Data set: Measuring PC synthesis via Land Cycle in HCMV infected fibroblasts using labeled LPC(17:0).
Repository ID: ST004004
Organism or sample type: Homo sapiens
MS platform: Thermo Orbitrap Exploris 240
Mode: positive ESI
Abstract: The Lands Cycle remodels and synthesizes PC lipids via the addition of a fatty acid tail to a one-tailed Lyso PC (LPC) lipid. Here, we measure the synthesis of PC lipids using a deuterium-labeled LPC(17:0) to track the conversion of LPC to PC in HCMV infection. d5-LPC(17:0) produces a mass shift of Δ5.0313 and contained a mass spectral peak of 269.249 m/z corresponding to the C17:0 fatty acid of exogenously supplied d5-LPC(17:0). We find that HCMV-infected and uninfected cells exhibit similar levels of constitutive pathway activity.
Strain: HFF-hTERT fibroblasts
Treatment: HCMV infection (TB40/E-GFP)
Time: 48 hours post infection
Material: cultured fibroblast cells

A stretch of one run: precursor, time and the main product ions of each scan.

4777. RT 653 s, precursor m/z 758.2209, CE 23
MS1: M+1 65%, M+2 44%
149.0451 13
184.0734 33
221.0844 28
225.0431 7
239.0946 20
281.0507 52
295.1036 10
299.0616 100
299.0817 7
341.0184 20
344.9771 5
355.0702 46
359.0285 36
415.0365 45
429.0885 64
503.1074 57
561.0600 5
758.2189 11

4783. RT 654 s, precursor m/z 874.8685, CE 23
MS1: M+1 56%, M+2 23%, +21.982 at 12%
102.1275 2
202.0894 2
282.2789 3
310.3103 6
590.5973 100
591.5906 7
608.6078 57
609.6124 3
618.6282 49
619.6168 5
636.6390 30
856.8567 44
857.8625 3
874.8666 19

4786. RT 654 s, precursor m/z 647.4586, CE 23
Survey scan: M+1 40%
178.2150 1
202.0892 2
576.6167 2
647.4579 100

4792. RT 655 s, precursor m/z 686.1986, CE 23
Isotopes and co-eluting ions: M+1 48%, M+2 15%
221.0847 10
225.0431 8
240.0944 7
299.0621 12
341.0188 9
343.0158 8
355.0695 28
356.0707 20
357.0675 35
359.0293 17
360.0286 8
361.0262 24
429.0882 46
430.0887 40
431.0869 100
533.2786 6
643.5906 13
686.2018 16

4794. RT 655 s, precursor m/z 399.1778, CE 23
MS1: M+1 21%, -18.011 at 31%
116.1069 1
134.1175 2
135.1210 1
380.3516 1
381.3564 1
399.1774 100

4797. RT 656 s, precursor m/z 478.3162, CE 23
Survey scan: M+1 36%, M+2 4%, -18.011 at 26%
51.7566 92
61.3375 85
97.6553 87
125.5783 87
173.2002 90
289.0158 100
342.0806 87

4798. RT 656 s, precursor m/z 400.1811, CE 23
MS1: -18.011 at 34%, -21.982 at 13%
72.0849 1
113.8550 1
116.1068 2
172.9307 1
184.8853 1
296.2728 1
337.6916 1
400.1811 100

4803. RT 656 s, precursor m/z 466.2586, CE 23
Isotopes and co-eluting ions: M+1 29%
74.9119 34
117.0469 36
216.2513 36
228.9679 100
277.7993 32
381.6907 40

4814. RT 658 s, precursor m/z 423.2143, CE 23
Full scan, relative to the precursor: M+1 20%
89.0598 1
92.0252 1
133.0864 2
165.1932 1
165.2094 1
228.9652 2
256.1456 1
312.1888 1
411.5041 1
423.2139 100

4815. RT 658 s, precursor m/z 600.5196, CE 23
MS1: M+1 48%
80.8792 50
111.1088 53
171.9956 55
202.0895 100
228.9675 90
305.7625 50
308.9201 57
311.3592 54
316.8495 53

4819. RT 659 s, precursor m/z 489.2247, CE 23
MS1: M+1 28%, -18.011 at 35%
83.0185 1
99.0782 1
133.8933 1
155.9933 1
190.8876 1
228.9700 1
305.1846 1
367.9156 1
377.1876 3
400.9850 1
406.7154 1
433.2516 3
489.2254 100

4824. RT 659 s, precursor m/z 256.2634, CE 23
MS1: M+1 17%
256.2631 100
